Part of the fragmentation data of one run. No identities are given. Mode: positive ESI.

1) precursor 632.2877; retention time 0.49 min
145.098 = 55, 146.100 = 5, 173.092 = 100, 174.096 = 9,
189.125 = 23, 272.160 = 5, 290.173 = 54, 291.175 = 10

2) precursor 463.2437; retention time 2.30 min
119.050 = 9, 129.067 = 7, 129.103 = 22, 136.076 = 100,
137.080 = 15, 215.139 = 18, 239.152 = 11, 240.135 = 8,
292.127 = 7, 299.139 = 7

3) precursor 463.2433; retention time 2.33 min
91.056 = 5, 119.050 = 8, 129.105 = 15, 136.076 = 100,
137.080 = 6, 181.098 = 7, 215.140 = 7, 239.152 = 8,
240.136 = 12, 299.137 = 6

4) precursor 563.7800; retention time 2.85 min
147.078 = 16, 181.097 = 8, 227.103 = 15, 244.129 = 100,
245.132 = 19, 280.167 = 13, 290.148 = 6, 377.221 = 10,
407.230 = 6, 504.249 = 7

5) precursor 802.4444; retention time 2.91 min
244.131 = 97, 245.133 = 12, 261.124 = 10, 299.210 = 11,
407.194 = 9, 504.245 = 41, 505.247 = 13, 559.325 = 22,
560.326 = 7, 802.444 = 100

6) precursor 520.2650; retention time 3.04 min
129.102 = 34, 136.077 = 100, 137.080 = 11, 146.060 = 23,
191.082 = 11, 215.139 = 31, 239.151 = 25, 240.137 = 26,
250.120 = 43, 292.128 = 17

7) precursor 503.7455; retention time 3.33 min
70.067 = 14, 130.053 = 12, 147.077 = 9, 157.098 = 100,
185.092 = 30, 323.167 = 9, 411.700 = 20, 422.241 = 9,
460.228 = 18, 460.731 = 18

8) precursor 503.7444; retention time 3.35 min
70.068 = 15, 133.061 = 14, 147.077 = 9, 157.099 = 100,
185.094 = 28, 240.134 = 9, 369.176 = 15, 411.705 = 14,
460.227 = 21, 468.247 = 10

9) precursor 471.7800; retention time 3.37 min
129.101 = 14, 130.051 = 16, 136.077 = 50, 147.078 = 35,
169.134 = 15, 181.134 = 20, 227.103 = 13, 244.130 = 100,
245.130 = 17, 246.133 = 15

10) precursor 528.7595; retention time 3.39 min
86.098 = 29, 133.062 = 100, 136.076 = 84, 143.118 = 20,
185.093 = 16, 227.114 = 79, 244.141 = 37, 379.209 = 20,
390.179 = 16, 407.205 = 26

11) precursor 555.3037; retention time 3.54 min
129.103 = 18, 132.103 = 9, 136.076 = 100, 137.080 = 9,
169.135 = 7, 239.150 = 7, 240.136 = 10, 268.165 = 7,
299.139 = 20, 399.262 = 8

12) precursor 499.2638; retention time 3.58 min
86.098 = 53, 133.062 = 100, 185.167 = 47, 195.115 = 38,
213.161 = 30, 227.104 = 37, 296.162 = 31, 324.155 = 77,
325.159 = 21, 419.175 = 33

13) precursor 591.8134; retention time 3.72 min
129.103 = 51, 136.076 = 46, 183.150 = 29, 187.108 = 83,
211.145 = 36, 233.129 = 100, 261.124 = 80, 405.215 = 24,
424.187 = 47, 495.224 = 25

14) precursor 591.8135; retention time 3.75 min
129.102 = 53, 136.076 = 58, 183.149 = 37, 187.108 = 86,
200.140 = 20, 211.144 = 29, 233.130 = 100, 261.124 = 98,
424.187 = 51, 495.226 = 27

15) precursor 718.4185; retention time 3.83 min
169.135 = 27, 185.166 = 24, 197.129 = 15, 244.130 = 100,
245.129 = 13, 354.216 = 15, 425.252 = 14, 504.243 = 17,
514.283 = 14, 524.320 = 14

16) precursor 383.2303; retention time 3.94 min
70.067 = 27, 84.083 = 16, 86.099 = 15, 110.073 = 33,
129.102 = 100, 136.076 = 56, 157.060 = 16, 231.123 = 34,
238.168 = 14, 244.131 = 13

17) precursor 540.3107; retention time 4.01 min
86.099 = 16, 141.103 = 12, 155.119 = 20, 183.115 = 14,
200.140 = 68, 215.140 = 100, 308.200 = 25, 391.237 = 15,
409.248 = 15, 537.297 = 21

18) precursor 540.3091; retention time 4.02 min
86.098 = 14, 155.120 = 24, 183.114 = 15, 183.151 = 13,
195.114 = 13, 200.140 = 71, 215.140 = 100, 308.200 = 15,
391.239 = 15, 537.304 = 14

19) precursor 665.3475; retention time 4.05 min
120.082 = 31, 129.103 = 22, 187.110 = 37, 233.129 = 100,
233.165 = 35, 261.124 = 71, 405.213 = 22, 424.189 = 37,
495.226 = 26, 535.272 = 20

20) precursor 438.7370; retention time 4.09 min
84.083 = 20, 146.060 = 29, 159.094 = 24, 183.151 = 10,
185.094 = 9, 188.071 = 100, 189.076 = 13, 205.099 = 12,
331.201 = 9, 386.241 = 12

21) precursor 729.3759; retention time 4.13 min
129.103 = 41, 187.108 = 63, 231.114 = 47, 233.129 = 57,
248.140 = 100, 261.123 = 79, 276.134 = 69, 389.218 = 48,
424.188 = 41, 495.224 = 28

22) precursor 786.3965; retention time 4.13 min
132.079 = 27, 217.133 = 37, 233.129 = 22, 243.110 = 100,
244.130 = 41, 245.130 = 32, 261.122 = 35, 390.178 = 66,
424.187 = 22, 640.369 = 39

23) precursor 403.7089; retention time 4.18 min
70.067 = 21, 120.082 = 100, 121.083 = 13, 141.103 = 17,
169.101 = 24, 217.134 = 36, 219.150 = 43, 220.153 = 9,
245.117 = 32, 247.146 = 28

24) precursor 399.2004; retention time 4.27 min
70.068 = 4, 110.071 = 11, 120.083 = 10, 185.100 = 4,
211.120 = 5, 231.123 = 6, 235.120 = 5, 237.141 = 4,
246.151 = 3, 399.200 = 100

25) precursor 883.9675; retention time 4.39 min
147.077 = 23, 173.128 = 20, 201.123 = 63, 244.130 = 100,
245.130 = 15, 300.193 = 67, 652.342 = 16, 734.376 = 12,
816.430 = 10, 883.968 = 23

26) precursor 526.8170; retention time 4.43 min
70.067 = 69, 127.087 = 62, 155.082 = 89, 183.150 = 93,
342.203 = 100, 390.730 = 92, 404.727 = 100, 405.228 = 61,
410.253 = 87, 467.274 = 54

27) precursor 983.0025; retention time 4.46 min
120.081 = 53, 136.076 = 54, 187.108 = 88, 233.131 = 100,
261.125 = 83, 424.191 = 53, 535.270 = 47, 623.319 = 59,
809.423 = 50, 867.104 = 48

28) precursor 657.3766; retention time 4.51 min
86.098 = 73, 183.150 = 64, 231.171 = 100, 395.206 = 84,
410.213 = 71, 419.217 = 78, 458.737 = 47, 500.275 = 53,
515.278 = 59, 615.356 = 62

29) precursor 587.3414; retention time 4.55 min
70.067 = 5, 86.097 = 4, 127.087 = 7, 155.083 = 11,
481.270 = 7, 537.809 = 19, 538.310 = 22, 538.807 = 7,
558.019 = 5, 587.341 = 100

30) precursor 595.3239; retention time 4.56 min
457.734 = 14, 458.233 = 10, 466.239 = 12, 514.274 = 9,
515.783 = 9, 537.275 = 18, 537.775 = 10, 586.812 = 16,
587.313 = 10, 595.325 = 100

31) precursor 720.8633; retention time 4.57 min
129.103 = 25, 136.076 = 14, 187.108 = 39, 233.129 = 100,
234.133 = 15, 261.124 = 68, 405.214 = 16, 424.188 = 31,
495.223 = 22, 623.317 = 21

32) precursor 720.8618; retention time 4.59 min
86.099 = 17, 129.103 = 30, 187.109 = 47, 233.129 = 100,
234.130 = 19, 261.125 = 73, 405.212 = 17, 424.190 = 36,
495.226 = 26, 623.318 = 16

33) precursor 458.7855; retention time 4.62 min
70.068 = 21, 110.072 = 64, 223.157 = 21, 229.155 = 96,
233.138 = 25, 251.151 = 31, 330.156 = 16, 347.183 = 54,
365.194 = 100, 366.197 = 22

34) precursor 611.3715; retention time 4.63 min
211.146 = 27, 231.170 = 35, 377.225 = 38, 377.725 = 30,
391.222 = 100, 391.724 = 42, 439.747 = 51, 440.250 = 40,
496.290 = 34, 496.790 = 29

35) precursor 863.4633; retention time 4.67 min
147.077 = 12, 201.124 = 10, 244.130 = 100, 245.131 = 14,
299.132 = 5, 300.192 = 13, 337.225 = 6, 365.220 = 8,
463.257 = 5, 609.338 = 5

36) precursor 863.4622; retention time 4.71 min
147.077 = 15, 201.126 = 8, 227.104 = 6, 244.130 = 100,
245.132 = 16, 300.192 = 13, 326.207 = 7, 337.227 = 7,
365.219 = 10, 412.223 = 6

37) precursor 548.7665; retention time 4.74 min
120.082 = 100, 132.103 = 13, 183.146 = 14, 211.146 = 17,
279.170 = 11, 297.100 = 12, 327.103 = 22, 339.203 = 22,
345.120 = 11, 355.096 = 17

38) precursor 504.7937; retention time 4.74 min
86.100 = 12, 101.072 = 10, 136.076 = 100, 183.150 = 53,
211.145 = 34, 249.160 = 31, 264.134 = 11, 339.203 = 55,
340.208 = 12, 502.267 = 16

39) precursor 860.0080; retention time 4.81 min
169.135 = 49, 197.130 = 41, 230.115 = 57, 258.110 = 70,
441.310 = 32, 730.954 = 47, 731.456 = 42, 850.500 = 40,
851.003 = 35, 860.006 = 100

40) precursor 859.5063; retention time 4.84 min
169.135 = 79, 197.130 = 55, 230.115 = 91, 231.172 = 48,
240.100 = 47, 258.110 = 100, 730.954 = 50, 731.456 = 54,
850.500 = 46, 859.507 = 92

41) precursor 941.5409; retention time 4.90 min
136.077 = 53, 181.098 = 33, 211.146 = 20, 292.132 = 100,
293.134 = 18, 421.175 = 75, 441.311 = 33, 730.379 = 20,
731.456 = 17, 941.541 = 79

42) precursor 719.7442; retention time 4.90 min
86.099 = 43, 231.172 = 100, 327.173 = 51, 355.169 = 43,
357.183 = 70, 367.170 = 43, 385.179 = 60, 513.238 = 39,
612.273 = 41, 642.282 = 50

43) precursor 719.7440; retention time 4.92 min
86.099 = 72, 230.142 = 40, 231.173 = 100, 327.173 = 50,
355.168 = 49, 357.183 = 98, 367.167 = 54, 385.180 = 66,
483.230 = 38, 642.283 = 70

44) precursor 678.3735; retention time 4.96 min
86.098 = 28, 136.077 = 100, 169.134 = 14, 227.106 = 39,
231.175 = 14, 249.162 = 56, 258.112 = 13, 277.156 = 12,
292.133 = 16, 621.357 = 31

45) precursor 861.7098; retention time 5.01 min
120.083 = 10, 230.141 = 7, 234.126 = 11, 244.132 = 45,
245.134 = 7, 251.151 = 6, 278.153 = 8, 341.186 = 100,
342.190 = 20, 395.230 = 8

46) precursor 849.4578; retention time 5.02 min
147.079 = 7, 244.132 = 45, 278.152 = 9, 296.168 = 8,
341.186 = 100, 342.188 = 24, 365.197 = 33, 366.197 = 9,
478.283 = 20, 526.279 = 10

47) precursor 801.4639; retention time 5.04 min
169.136 = 85, 183.152 = 44, 197.132 = 23, 211.147 = 44,
338.139 = 68, 342.243 = 76, 409.214 = 76, 437.208 = 100,
438.212 = 27, 550.295 = 31

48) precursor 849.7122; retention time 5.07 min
120.083 = 10, 147.080 = 10, 244.132 = 46, 296.166 = 8,
341.187 = 100, 342.188 = 21, 365.198 = 34, 366.202 = 9,
395.234 = 8, 478.283 = 17

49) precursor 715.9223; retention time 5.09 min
188.074 = 46, 205.101 = 45, 211.148 = 24, 292.134 = 70,
365.199 = 100, 393.243 = 46, 478.286 = 87, 479.289 = 23,
688.423 = 66, 689.427 = 24

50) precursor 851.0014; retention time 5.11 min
169.137 = 61, 183.152 = 27, 211.148 = 28, 231.174 = 55,
338.141 = 57, 409.214 = 56, 437.210 = 100, 438.213 = 24,
441.314 = 41, 550.295 = 37

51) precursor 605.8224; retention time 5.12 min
86.099 = 42, 136.079 = 67, 165.058 = 63, 171.080 = 51,
182.085 = 84, 183.153 = 47, 219.083 = 61, 295.170 = 35,
339.209 = 100, 410.247 = 69

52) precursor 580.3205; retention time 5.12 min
70.069 = 32, 86.099 = 60, 118.089 = 25, 169.137 = 100,
197.131 = 25, 424.221 = 46, 478.242 = 22, 500.294 = 29,
505.256 = 28, 514.278 = 31

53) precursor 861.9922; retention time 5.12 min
169.137 = 6, 231.174 = 7, 338.140 = 6, 409.214 = 6,
437.210 = 10, 441.312 = 4, 550.296 = 4, 812.456 = 5,
812.958 = 4, 861.992 = 100

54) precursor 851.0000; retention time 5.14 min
169.137 = 70, 183.153 = 32, 211.148 = 34, 231.174 = 57,
338.140 = 65, 409.215 = 60, 437.209 = 100, 438.213 = 25,
441.313 = 35, 550.295 = 34

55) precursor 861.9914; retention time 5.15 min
169.135 = 6, 211.146 = 4, 231.174 = 6, 338.141 = 5,
341.186 = 4, 409.216 = 7, 437.209 = 10, 441.313 = 4,
550.297 = 4, 861.991 = 100

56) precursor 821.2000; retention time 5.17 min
120.083 = 23, 183.152 = 10, 211.148 = 10, 223.159 = 17,
244.133 = 62, 245.134 = 13, 251.153 = 45, 341.187 = 100,
342.189 = 22, 364.240 = 38

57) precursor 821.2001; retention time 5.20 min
70.068 = 12, 120.082 = 14, 211.150 = 11, 234.126 = 11,
244.132 = 64, 251.154 = 57, 341.188 = 100, 342.184 = 15,
364.239 = 35, 365.242 = 10

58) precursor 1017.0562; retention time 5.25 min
197.130 = 29, 201.125 = 71, 227.106 = 60, 300.194 = 71,
326.175 = 52, 455.269 = 37, 475.226 = 100, 583.328 = 80,
584.334 = 34, 638.355 = 37

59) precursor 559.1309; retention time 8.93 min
223.064 = 7, 225.046 = 7, 226.044 = 4, 227.047 = 3,
299.065 = 5, 301.061 = 6, 356.066 = 3, 357.067 = 10,
358.064 = 3, 559.131 = 100

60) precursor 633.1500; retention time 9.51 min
223.063 = 9, 225.058 = 6, 285.010 = 6, 299.061 = 6,
300.064 = 5, 301.058 = 7, 355.069 = 10, 356.073 = 9,
357.068 = 21, 633.149 = 100

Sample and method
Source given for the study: food metagenome
Instrument: maXis
Sample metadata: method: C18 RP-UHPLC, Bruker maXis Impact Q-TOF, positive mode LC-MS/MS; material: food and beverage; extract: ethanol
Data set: Global Foodomics dataset 3500
